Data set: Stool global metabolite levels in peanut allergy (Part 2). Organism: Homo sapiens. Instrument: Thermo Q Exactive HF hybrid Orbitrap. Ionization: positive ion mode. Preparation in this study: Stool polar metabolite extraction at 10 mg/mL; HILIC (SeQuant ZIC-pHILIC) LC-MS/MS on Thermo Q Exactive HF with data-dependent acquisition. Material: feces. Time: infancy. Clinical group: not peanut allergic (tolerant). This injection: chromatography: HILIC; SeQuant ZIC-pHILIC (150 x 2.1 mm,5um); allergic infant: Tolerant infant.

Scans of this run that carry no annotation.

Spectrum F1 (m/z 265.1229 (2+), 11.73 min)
265.1222, 100; 132.0768, 33; 133.0813, 22;
90.0556, 11; 91.0587, 5; 73.0293, 3

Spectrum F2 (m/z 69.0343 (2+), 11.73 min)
69.0343, 100; 53.0030, 3; 81.7188, 2;
64.4102, 2; 58.9297, 2; 85.6111, 2;
85.6845, 2; 77.9363, 2; 78.4243, 2;
89.6526, 1; 85.6291, 1; 78.2766, 1;
52.7098, 1; 57.9801, 1

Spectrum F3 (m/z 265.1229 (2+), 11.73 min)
265.1222, 100; 132.0769, 32; 133.0811, 23;
90.0557, 12; 91.0588, 5; 73.0293, 2

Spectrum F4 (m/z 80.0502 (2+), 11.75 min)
80.0502, 100; 53.0395, 1

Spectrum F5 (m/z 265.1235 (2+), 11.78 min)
265.1222, 100; 132.0770, 33; 133.0812, 24;
90.0555, 13; 91.0588, 5; 73.0294, 2

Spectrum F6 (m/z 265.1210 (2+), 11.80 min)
265.1221, 100; 132.0769, 31; 133.0813, 22;
90.0556, 11; 91.0588, 5; 73.0293, 2

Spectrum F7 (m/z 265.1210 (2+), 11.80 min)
265.1220, 100; 132.0769, 31; 133.0810, 23;
90.0555, 11; 91.0589, 4; 73.0292, 2

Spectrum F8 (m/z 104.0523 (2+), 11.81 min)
87.0447, 100; 69.0343, 30; 86.0607, 26

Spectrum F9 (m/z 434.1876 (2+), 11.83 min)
434.1891, 100; 72.0815, 7; 169.0974, 7;
127.0868, 6; 323.1570, 5; 201.0693, 4;
416.1789, 4; 84.0815, 3; 70.0660, 3;
74.0065, 3; 392.1779, 3; 99.0557, 2;
112.0396, 2; 107.9938, 2; 306.1290, 2;
374.1660, 2; 58.0661, 2; 112.1126, 2;
417.1628, 1; 76.0222, 1; 266.0986, 1;
272.1422, 1; 257.1967, 1; 375.1541, 1;
159.0588, 1; 235.0578, 1; 110.0965, 1;
304.1145, 1

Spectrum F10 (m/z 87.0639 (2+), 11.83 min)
70.0377, 100; 69.0343, 20

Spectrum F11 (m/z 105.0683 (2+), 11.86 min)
88.0481, 100; 70.0377, 27; 87.0640, 26;
87.0448, 9

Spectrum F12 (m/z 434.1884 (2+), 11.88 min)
434.1892, 100; 169.0973, 7; 72.0816, 6;
127.0869, 5; 323.1569, 5; 84.0814, 4;
201.0696, 3; 416.1797, 3; 70.0659, 3;
74.0068, 3; 392.1798, 3; 99.0556, 2;
107.9939, 2; 112.0398, 2; 374.1675, 2;
306.1302, 1; 257.1971, 1; 304.1146, 1;
417.1637, 1; 58.0661, 1; 159.0591, 1;
76.0224, 1; 112.1124, 1; 272.1437, 1;
266.0987, 1; 289.1693, 1; 375.1501, 1;
183.1132, 1
